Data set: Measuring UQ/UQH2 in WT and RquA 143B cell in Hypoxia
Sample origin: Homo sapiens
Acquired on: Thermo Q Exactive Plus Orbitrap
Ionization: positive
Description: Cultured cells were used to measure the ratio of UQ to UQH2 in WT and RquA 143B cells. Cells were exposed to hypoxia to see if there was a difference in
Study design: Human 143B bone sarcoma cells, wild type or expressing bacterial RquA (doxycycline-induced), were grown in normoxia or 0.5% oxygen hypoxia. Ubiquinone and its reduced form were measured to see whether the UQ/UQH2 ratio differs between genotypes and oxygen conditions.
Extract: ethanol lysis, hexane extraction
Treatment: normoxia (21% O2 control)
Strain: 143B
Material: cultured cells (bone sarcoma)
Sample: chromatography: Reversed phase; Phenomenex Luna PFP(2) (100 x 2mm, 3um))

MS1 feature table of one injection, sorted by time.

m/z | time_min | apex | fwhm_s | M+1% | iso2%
667.642 | 6.85 | 3.9e4 | 32 | - | -
862.642 | 6.87 | 3.6e4 | 12 | - | -
788.891 | 6.88 | 4.3e4 | 39 | - | -
602.614 | 6.90 | 4.6e4 | 4 | - | -
704.553 | 6.90 | 4.2e4 | 2 | - | -
629.632 | 6.91 | 5.6e4 | 1 | - | -
844.609 | 6.91 | 3.3e4 | 17 | - | -
902.821 | 6.97 | 6.7e4 | 7 | - | -
814.615 | 6.97 | 6.1e4 | 3 | - | -
704.554 | 6.97 | 4.3e4 | 1 | - | -
708.521 | 6.97 | 5.2e4 | 7 | 56 | -
907.773 | 6.98 | 1.2e5 | 6 | 73 | 21
903.830 | 6.98 | 4.4e4 | 7 | - | -
923.746 | 6.99 | 6.9e4 | 8 | 64 | -
814.592 | 7.00 | 5.4e4 | 2 | - | -
704.553 | 7.02 | 3.8e4 | 3 | - | -
882.756 | 7.03 | 1.4e5 | 6 | - | -
876.804 | 7.04 | 1.4e5 | 6 | 58 | -
736.560 | 7.04 | 5.2e4 | 34 | - | -
883.760 | 7.04 | 4.6e4 | 7 | - | -
897.729 | 7.04 | 1.5e5 | 5 | 59 | 26
708.525 | 7.04 | 5.7e4 | 16 | 36 | -
603.528 | 7.04 | 3.8e4 | 10 | - | -
842.662 | 7.07 | 3.5e4 | 2 | - | -
606.631 | 7.08 | 4.1e4 | 4 | - | -
704.552 | 7.09 | 4.6e4 | 4 | - | -
856.746 | 7.10 | 8.4e4 | 6 | 30 | -
855.739 | 7.13 | 1.3e5 | 7 | - | -
871.715 | 7.13 | 9.2e4 | 6 | 60 | 31
850.797 | 7.13 | 8.0e4 | 6 | 60 | -
704.552 | 7.14 | 4.2e4 | 1 | - | -
804.569 | 7.21 | 3.4e4 | 16 | - | -
704.555 | 7.24 | 4.4e4 | 4 | - | -
788.890 | 7.24 | 3.9e4 | 16 | - | -
602.622 | 7.24 | 5.7e4 | 53 | - | -
730.536 | 7.24 | 5.1e4 | 10 | 34 | -
800.662 | 7.24 | 5.1e4 | 29 | - | -
862.639 | 7.24 | 3.9e4 | 15 | - | -
815.587 | 7.24 | 3.4e4 | 4 | - | -
678.495 | 7.24 | 3.4e4 | 10 | - | -
643.661 | 7.24 | 3.4e4 | 15 | - | -
814.616 | 7.25 | 7.5e4 | 21 | - | -
842.659 | 7.25 | 3.8e4 | 3 | - | -
660.664 | 7.25 | 3.6e4 | 9 | - | -
804.563 | 7.25 | 3.4e4 | 3 | - | -
606.631 | 7.25 | 3.5e4 | 4 | - | -
708.534 | 7.29 | 4.2e4 | 1 | - | -
812.500 | 7.30 | 5.1e4 | 67 | - | -
804.566 | 7.30 | 3.3e4 | 11 | - | -
844.615 | 7.30 | 3.7e4 | 12 | - | -
704.570 | 7.31 | 4.4e4 | 2 | - | -
704.553 | 7.33 | 5.2e4 | 2 | - | -
730.536 | 7.33 | 4.9e4 | 6 | - | -
846.641 | 7.33 | 3.4e4 | 18 | - | -
799.633 | 7.36 | 3.5e4 | 1 | - | -
708.527 | 7.38 | 5.1e4 | 18 | - | -
704.562 | 7.38 | 4.1e4 | 2 | - | -
862.641 | 7.39 | 3.8e4 | 8 | - | -
730.541 | 7.39 | 3.7e4 | 2 | - | -
814.618 | 7.46 | 7.8e4 | 11 | - | -
704.555 | 7.46 | 4.5e4 | 4 | - | -
664.466 | 7.46 | 4.2e4 | 2 | - | -
730.535 | 7.49 | 5.1e4 | 8 | - | -
802.684 | 7.50 | 3.4e4 | 1 | - | -
704.556 | 7.51 | 4.3e4 | 3 | - | -
844.615 | 7.51 | 3.4e4 | 21 | - | -
730.532 | 7.55 | 4.3e4 | 2 | - | -
704.571 | 7.55 | 4.0e4 | 2 | - | -
802.684 | 7.55 | 3.7e4 | 3 | - | -
730.548 | 7.57 | 3.9e4 | 1 | - | -
704.572 | 7.58 | 4.2e4 | 1 | - | -
788.886 | 7.59 | 3.9e4 | 4 | - | -
617.645 | 7.61 | 5.2e4 | 21 | - | -
802.659 | 7.61 | 3.5e4 | 7 | - | -
730.546 | 7.62 | 4.2e4 | 2 | - | -
603.525 | 7.62 | 3.6e4 | 6 | - | -
910.259 | 7.62 | 7.7e4 | 11 | - | -
799.635 | 7.62 | 3.5e4 | 3 | - | -
909.789 | 7.64 | 8.0e4 | 9 | - | -
909.259 | 7.65 | 1.4e5 | 11 | - | -
799.657 | 7.65 | 4.6e4 | 2 | - | -
926.763 | 7.65 | 3.6e4 | 9 | - | -
910.792 | 7.66 | 5.4e4 | 9 | - | -
904.839 | 7.67 | 4.4e4 | 8 | - | -
842.626 | 7.68 | 3.6e4 | 3 | - | -
704.561 | 7.69 | 4.5e4 | 2 | - | -
736.564 | 7.69 | 4.8e4 | 14 | - | -
925.761 | 7.70 | 7.1e4 | 8 | - | -
802.684 | 7.70 | 3.7e4 | 1 | - | -
664.456 | 7.71 | 4.7e4 | 27 | - | -
704.571 | 7.73 | 5.6e4 | 9 | - | -
708.528 | 7.73 | 5.5e4 | 12 | - | -
617.645 | 7.73 | 5.3e4 | 7 | - | -
799.633 | 7.73 | 4.6e4 | 5 | - | -
606.620 | 7.73 | 3.7e4 | 3 | - | -
863.681 | 7.73 | 3.7e4 | 5 | - | -
896.884 | 7.73 | 3.7e4 | 18 | 58 | -
788.881 | 7.73 | 3.4e4 | 3 | - | -
884.769 | 7.73 | 3.9e4 | 4 | 27 | -
900.746 | 7.75 | 3.7e4 | 8 | - | -
883.768 | 7.76 | 6.7e4 | 9 | - | -
799.634 | 7.76 | 3.8e4 | 2 | - | -
842.663 | 7.76 | 3.5e4 | 2 | - | -
884.765 | 7.77 | 4.0e4 | 5 | - | -
878.831 | 7.78 | 3.9e4 | 10 | - | -
800.662 | 7.79 | 5.3e4 | 29 | - | -
788.896 | 7.79 | 3.8e4 | 3 | - | -
814.636 | 7.79 | 7.6e4 | 1 | - | -
899.745 | 7.79 | 5.4e4 | 10 | - | -
730.544 | 7.81 | 4.3e4 | 1 | - | -
804.568 | 7.81 | 3.8e4 | 23 | - | -
730.537 | 7.81 | 5.2e4 | 11 | 40 | -
815.619 | 7.81 | 3.7e4 | 2 | - | -
799.655 | 7.83 | 4.0e4 | 5 | - | -
704.571 | 7.84 | 5.3e4 | 5 | - | -
730.545 | 7.85 | 4.0e4 | 2 | - | -
799.633 | 7.86 | 4.0e4 | 3 | - | -
848.657 | 7.86 | 3.5e4 | 22 | - | -
844.615 | 7.87 | 3.9e4 | 20 | - | -
842.633 | 7.87 | 4.0e4 | 2 | - | -
813.515 | 7.90 | 3.5e4 | 43 | - | -
638.620 | 7.90 | 3.6e4 | 3 | - | -
617.644 | 7.91 | 4.5e4 | 12 | - | -
842.639 | 7.91 | 3.9e4 | 2 | - | -
862.640 | 7.91 | 4.1e4 | 31 | - | -
800.663 | 7.91 | 5.2e4 | 10 | - | -
748.608 | 7.92 | 2.0e5 | 2 | - | -
664.464 | 7.93 | 4.1e4 | 1 | - | -
664.455 | 7.94 | 4.4e4 | 1 | - | -
603.529 | 7.96 | 3.3e4 | 15 | - | -
799.655 | 7.96 | 4.2e4 | 2 | - | -
748.608 | 7.97 | 1.9e5 | 2 | - | -
746.848 | 7.98 | 3.5e4 | 23 | - | -
638.622 | 7.99 | 4.3e4 | 10 | - | -
730.548 | 8.00 | 4.3e4 | 4 | - | -
708.529 | 8.01 | 4.5e4 | 20 | - | -
814.618 | 8.02 | 9.1e4 | 31 | - | -
730.539 | 8.02 | 4.3e4 | 2 | - | -
842.619 | 8.02 | 3.9e4 | 1 | - | -
846.641 | 8.02 | 3.8e4 | 30 | - | -
813.649 | 8.02 | 3.5e4 | 21 | - | -
732.824 | 8.05 | 4.8e4 | 30 | - | -
664.459 | 8.05 | 4.2e4 | 8 | - | -
842.625 | 8.05 | 4.2e4 | 11 | 61 | -
839.642 | 8.05 | 3.6e4 | 59 | - | -
736.566 | 8.05 | 5.3e4 | 33 | - | -
799.635 | 8.06 | 4.5e4 | 1 | - | -
643.658 | 8.06 | 3.3e4 | 8 | - | -
752.541 | 8.06 | 3.4e4 | 15 | - | -
760.863 | 8.07 | 7.7e4 | 52 | - | -
814.638 | 8.07 | 7.5e4 | 2 | - | -
730.547 | 8.07 | 4.8e4 | 13 | - | -
799.656 | 8.07 | 4.7e4 | 2 | - | -
804.561 | 8.07 | 3.5e4 | 1 | 62 | -
749.618 | 8.09 | 7.2e4 | 1 | - | -
748.610 | 8.11 | 1.8e5 | 1 | - | -
761.866 | 8.11 | 4.6e4 | 49 | - | -
749.640 | 8.11 | 7.8e4 | 2 | - | -
800.663 | 8.13 | 6.0e4 | 35 | - | -
602.623 | 8.13 | 5.0e4 | 51 | 39 | -
799.634 | 8.13 | 4.5e4 | 4 | - | -
664.456 | 8.13 | 4.2e4 | 10 | - | -
617.645 | 8.13 | 4.0e4 | 8 | - | -
814.618 | 8.14 | 7.8e4 | 3 | 44 | -
708.526 | 8.14 | 3.8e4 | 1 | - | -
841.767 | 8.18 | 3.8e4 | 8 | 35 | -
664.465 | 8.19 | 3.3e4 | 3 | - | -
708.526 | 8.21 | 3.7e4 | 3 | - | -
799.656 | 8.21 | 4.6e4 | 7 | - | -
848.678 | 8.22 | 3.5e4 | 1 | - | -
802.682 | 8.23 | 4.7e4 | 5 | - | -
814.618 | 8.24 | 7.2e4 | 3 | - | -
842.616 | 8.24 | 3.9e4 | 1 | - | -
749.641 | 8.25 | 9.0e4 | 9 | - | -
814.639 | 8.25 | 8.4e4 | 3 | - | -
708.533 | 8.25 | 3.9e4 | 3 | - | -
842.630 | 8.25 | 3.9e4 | 4 | 62 | -
708.525 | 8.26 | 3.8e4 | 4 | 48 | -
799.634 | 8.27 | 4.7e4 | 2 | - | -
617.646 | 8.27 | 4.4e4 | 42 | - | -
842.620 | 8.27 | 4.3e4 | 2 | - | -
862.640 | 8.27 | 4.0e4 | 35 | - | -
802.660 | 8.27 | 4.0e4 | 4 | - | -
863.676 | 8.27 | 3.7e4 | 11 | - | -
813.646 | 8.28 | 3.9e4 | 11 | - | -
638.620 | 8.28 | 3.8e4 | 27 | - | -
748.635 | 8.28 | 2.0e5 | 1 | - | -
730.550 | 8.28 | 4.2e4 | 2 | - | -
629.633 | 8.29 | 4.1e4 | 1 | - | -
730.538 | 8.32 | 4.4e4 | 2 | - | -
799.655 | 8.32 | 4.5e4 | 3 | - | -
708.532 | 8.33 | 3.9e4 | 7 | - | -
799.633 | 8.34 | 4.2e4 | 1 | - | -
664.457 | 8.35 | 3.9e4 | 11 | - | -
802.660 | 8.35 | 4.1e4 | 5 | - | -
842.622 | 8.35 | 3.5e4 | 1 | - | -
628.628 | 8.38 | 1.2e5 | 2 | - | -
814.619 | 8.38 | 7.5e4 | 19 | - | -
629.639 | 8.38 | 6.8e4 | 84 | - | -
730.560 | 8.43 | 3.9e4 | 1 | - | -
708.530 | 8.44 | 3.8e4 | 2 | - | -
844.617 | 8.44 | 4.0e4 | 43 | - | -
842.626 | 8.44 | 3.9e4 | 5 | - | -
799.656 | 8.45 | 4.7e4 | 4 | - | -
802.683 | 8.45 | 3.9e4 | 1 | - | -
863.672 | 8.45 | 3.4e4 | 2 | - | -
812.495 | 8.46 | 4.2e4 | 74 | - | -
799.657 | 8.47 | 4.8e4 | 1 | - | -
813.648 | 8.48 | 3.4e4 | 7 | - | -
799.633 | 8.50 | 4.1e4 | 2 | - | -
842.626 | 8.51 | 3.5e4 | 1 | - | -
842.630 | 8.54 | 4.4e4 | 1 | - | -
799.633 | 8.54 | 4.2e4 | 5 | - | -
814.637 | 8.54 | 7.6e4 | 2 | - | -
730.545 | 8.55 | 4.1e4 | 6 | - | -
842.626 | 8.56 | 3.6e4 | 1 | - | -
799.656 | 8.59 | 4.4e4 | 1 | - | -
814.640 | 8.59 | 7.1e4 | 1 | - | -
800.641 | 8.61 | 5.0e4 | 2 | - | -
799.656 | 8.61 | 4.6e4 | 1 | - | -
842.624 | 8.61 | 4.9e4 | 7 | - | -
813.646 | 8.61 | 3.4e4 | 5 | - | -
708.530 | 8.63 | 3.9e4 | 16 | - | -
730.548 | 8.65 | 4.2e4 | 2 | - | -
839.643 | 8.66 | 3.5e4 | 18 | 63 | -
802.660 | 8.67 | 4.1e4 | 25 | - | -
814.639 | 8.71 | 7.5e4 | 1 | - | -
685.434 | 8.71 | 6.1e4 | 4 | 45 | -
664.458 | 8.71 | 5.6e4 | 27 | - | -
800.641 | 8.72 | 4.2e4 | 1 | - | -
730.548 | 8.73 | 4.4e4 | 5 | - | -
708.526 | 8.73 | 3.7e4 | 3 | - | -
730.539 | 8.74 | 4.8e4 | 1 | - | -
814.620 | 8.76 | 7.3e4 | 11 | - | -
800.640 | 8.77 | 4.2e4 | 1 | - | -
814.640 | 8.77 | 7.8e4 | 2 | - | -
664.465 | 8.77 | 3.5e4 | 1 | - | -
730.552 | 8.78 | 4.8e4 | 2 | - | -
798.626 | 8.79 | 9.4e4 | 1 | - | -
842.620 | 8.80 | 4.3e4 | 9 | - | -
752.544 | 8.81 | 3.5e4 | 20 | - | -
800.641 | 8.81 | 4.7e4 | 2 | - | -
730.549 | 8.81 | 4.3e4 | 2 | - | -
798.649 | 8.82 | 9.6e4 | 1 | - | -
802.661 | 8.84 | 4.3e4 | 5 | - | -
788.892 | 8.85 | 1.3e5 | 65 | - | -
800.664 | 8.85 | 6.2e4 | 5 | 47 | -
798.625 | 8.86 | 9.9e4 | 2 | - | -
800.641 | 8.89 | 5.0e4 | 1 | - | -
798.626 | 8.89 | 9.7e4 | 2 | - | -
771.603 | 8.90 | 6.8e4 | 2 | - | -
813.647 | 8.90 | 4.5e4 | 19 | - | -
789.896 | 8.90 | 8.5e4 | 64 | - | -
605.551 | 8.91 | 3.4e4 | 10 | - | -
708.532 | 8.92 | 3.9e4 | 17 | - | -
770.488 | 8.92 | 3.5e4 | 1 | - | -
814.620 | 8.92 | 7.7e4 | 6 | 35 | -
798.649 | 8.93 | 9.6e4 | 2 | - | -
771.626 | 8.93 | 6.7e4 | 5 | - | -
749.510 | 8.94 | 1.1e5 | 2 | - | -
664.457 | 8.95 | 4.3e4 | 9 | - | -
842.623 | 8.95 | 4.2e4 | 4 | - | -
798.626 | 8.95 | 9.6e4 | 3 | - | -
800.642 | 8.96 | 5.0e4 | 1 | - | -
771.604 | 8.96 | 6.7e4 | 5 | - | -
730.553 | 8.96 | 5.1e4 | 4 | - | -
749.532 | 8.97 | 1.1e5 | 1 | - | -
629.632 | 9.00 | 4.9e4 | 1 | - | -
813.644 | 9.00 | 4.3e4 | 6 | - | -
842.627 | 9.00 | 4.6e4 | 1 | - | -
730.552 | 9.00 | 4.3e4 | 4 | 41 | -
752.543 | 9.05 | 3.3e4 | 3 | - | -
638.626 | 9.06 | 3.4e4 | 4 | 46 | -
813.645 | 9.06 | 3.8e4 | 4 | - | -
799.634 | 9.07 | 4.9e4 | 15 | - | -
802.661 | 9.07 | 4.4e4 | 11 | - | -
617.646 | 9.07 | 4.0e4 | 32 | - | -
814.620 | 9.08 | 8.8e4 | 10 | - | -
842.623 | 9.09 | 5.3e4 | 5 | - | -
826.548 | 9.09 | 3.5e4 | 2 | - | -
800.664 | 9.11 | 5.1e4 | 2 | - | -
802.660 | 9.11 | 4.6e4 | 10 | - | -
664.457 | 9.12 | 3.9e4 | 5 | - | -
814.640 | 9.13 | 8.4e4 | 2 | - | -
730.551 | 9.15 | 5.2e4 | 7 | - | -
605.552 | 9.15 | 3.8e4 | 5 | - | -
800.642 | 9.18 | 6.0e4 | 7 | - | -
798.649 | 9.18 | 1.0e5 | 2 | - | -
664.459 | 9.18 | 3.8e4 | 3 | - | -
627.628 | 9.20 | 3.5e4 | 39 | - | -
859.591 | 9.20 | 3.5e4 | 38 | - | -
664.466 | 9.25 | 3.3e4 | 2 | 37 | -
708.534 | 9.26 | 4.1e4 | 10 | - | -
802.685 | 9.27 | 4.5e4 | 2 | - | -
826.541 | 9.27 | 3.5e4 | 4 | - | -
800.664 | 9.28 | 5.3e4 | 5 | - | -
730.558 | 9.30 | 4.6e4 | 2 | - | -
814.640 | 9.30 | 9.2e4 | 3 | - | -
980.277 | 9.30 | 4.4e4 | 18 | - | -
605.551 | 9.30 | 3.5e4 | 5 | - | -
804.580 | 9.30 | 3.4e4 | 15 | - | -
730.549 | 9.31 | 4.4e4 | 8 | - | -
981.279 | 9.31 | 4.3e4 | 16 | - | -
752.545 | 9.32 | 3.5e4 | 27 | - | -
605.536 | 9.32 | 3.7e4 | 3 | - | -
799.634 | 9.33 | 4.5e4 | 7 | - | -
982.275 | 9.33 | 4.1e4 | 17 | - | -
664.459 | 9.34 | 4.0e4 | 12 | - | -
842.622 | 9.34 | 5.0e4 | 7 | - | -
730.563 | 9.34 | 4.6e4 | 4 | - | -
628.629 | 9.37 | 9.4e4 | 2 | - | -
800.665 | 9.37 | 5.5e4 | 2 | - | -
802.686 | 9.39 | 4.7e4 | 3 | - | -
664.458 | 9.39 | 3.9e4 | 8 | - | -
730.549 | 9.40 | 4.3e4 | 2 | - | -
605.552 | 9.41 | 3.4e4 | 6 | - | -
814.621 | 9.43 | 8.3e4 | 11 | 40 | -
800.641 | 9.43 | 5.0e4 | 4 | - | -
730.566 | 9.43 | 4.9e4 | 2 | - | -
859.591 | 9.43 | 3.7e4 | 12 | - | -
616.630 | 9.44 | 5.9e4 | 1 | - | -
605.538 | 9.45 | 3.6e4 | 3 | - | -
814.621 | 9.47 | 8.7e4 | 5 | - | -
778.565 | 9.47 | 3.3e4 | 8 | - | -
814.641 | 9.48 | 8.8e4 | 3 | - | -
691.541 | 9.48 | 3.6e4 | 147 | - | -
602.624 | 9.50 | 4.6e4 | 38 | - | -
605.551 | 9.50 | 3.4e4 | 1 | - | -
800.642 | 9.50 | 5.8e4 | 4 | - | -
730.551 | 9.50 | 4.8e4 | 3 | - | -
605.538 | 9.52 | 3.7e4 | 2 | - | -
788.894 | 9.53 | 5.3e4 | 2 | - | -
848.536 | 9.53 | 3.5e4 | 8 | - | -
730.561 | 9.53 | 4.7e4 | 4 | - | -
815.629 | 9.54 | 3.7e4 | 2 | - | -
863.672 | 9.55 | 3.7e4 | 8 | - | -
800.641 | 9.57 | 5.4e4 | 1 | - | -
814.622 | 9.58 | 7.8e4 | 3 | - | -
788.894 | 9.58 | 4.3e4 | 1 | - | -
842.622 | 9.62 | 5.7e4 | 16 | - | -
800.643 | 9.62 | 5.4e4 | 2 | - | -
814.620 | 9.63 | 7.8e4 | 1 | - | -
788.886 | 9.63 | 4.2e4 | 5 | - | -
850.526 | 9.63 | 3.4e4 | 17 | - | -
800.665 | 9.64 | 5.8e4 | 4 | - | -
800.642 | 9.66 | 6.3e4 | 2 | 43 | -
788.896 | 9.66 | 3.8e4 | 1 | - | -
664.468 | 9.67 | 3.4e4 | 2 | - | -
730.559 | 9.67 | 5.2e4 | 2 | 41 | -
802.661 | 9.68 | 5.0e4 | 16 | - | -
771.605 | 9.69 | 1.0e5 | 37 | - | -
788.900 | 9.69 | 3.6e4 | 1 | 64 | -
729.521 | 9.69 | 3.9e4 | 54 | - | -
842.616 | 9.69 | 7.6e4 | 3 | - | -
817.583 | 9.69 | 1.1e5 | 54 | - | -
856.582 | 9.70 | 1.7e5 | 155 | 54 | -
858.592 | 9.70 | 1.3e5 | 6 | 52 | -
844.614 | 9.70 | 9.1e4 | 3 | - | -
771.504 | 9.70 | 7.4e4 | 5 | - | -
727.575 | 9.70 | 3.7e4 | 5 | - | -
871.679 | 9.70 | 3.5e4 | 1 | - | -
845.659 | 9.70 | 6.2e4 | 1 | - | -
813.042 | 9.71 | 8.7e4 | 0 | - | -
867.660 | 9.71 | 7.1e4 | 1 | - | -
608.513 | 9.71 | 1.3e5 | 2 | - | -
863.653 | 9.71 | 1.8e5 | 6 | - | -
600.508 | 9.71 | 1.8e5 | 2 | - | -
695.567 | 9.71 | 1.8e5 | 8 | - | -
698.513 | 9.71 | 1.7e5 | 3 | 55 | -
718.838 | 9.71 | 1.4e5 | 2 | - | -
876.672 | 9.71 | 1.1e5 | 1 | - | -
918.693 | 9.71 | 1.1e5 | 1 | - | -
672.495 | 9.71 | 5.1e4 | 2 | - | -
890.671 | 9.71 | 1.8e5 | 2 | 53 | 75
710.513 | 9.71 | 1.6e5 | 2 | - | -
718.313 | 9.71 | 1.5e5 | 8 | - | -
846.635 | 9.71 | 1.5e5 | 2 | 58 | -
665.500 | 9.71 | 1.0e5 | 3 | - | -
639.571 | 9.71 | 5.7e4 | 2 | - | -
616.635 | 9.71 | 5.3e4 | 1 | - | -
878.702 | 9.71 | 8.1e4 | 1 | - | -
826.054 | 9.72 | 1.7e5 | 2 | 62 | 61
623.504 | 9.72 | 1.6e5 | 2 | 53 | -
777.650 | 9.72 | 1.3e5 | 1 | - | -
894.693 | 9.72 | 1.3e5 | 1 | - | -
655.569 | 9.72 | 8.1e4 | 3 | - | -
712.504 | 9.72 | 5.3e4 | 2 | - | -
740.032 | 9.72 | 1.4e5 | 3 | - | -
741.031 | 9.72 | 1.4e5 | 2 | - | -
746.296 | 9.72 | 1.2e5 | 1 | - | -
751.014 | 9.72 | 8.8e4 | 1 | - | -
747.026 | 9.72 | 1.6e5 | 3 | - | -
765.027 | 9.72 | 1.5e5 | 1 | - | -
841.481 | 9.72 | 1.3e5 | 1 | - | -
844.477 | 9.72 | 1.2e5 | 1 | - | -
846.640 | 9.72 | 1.0e5 | 1 | - | -
727.548 | 9.72 | 8.1e4 | 1 | - | -
697.396 | 9.72 | 7.1e4 | 1 | - | -
816.051 | 9.72 | 1.8e5 | 1 | - | -
891.527 | 9.72 | 1.7e5 | 2 | - | -
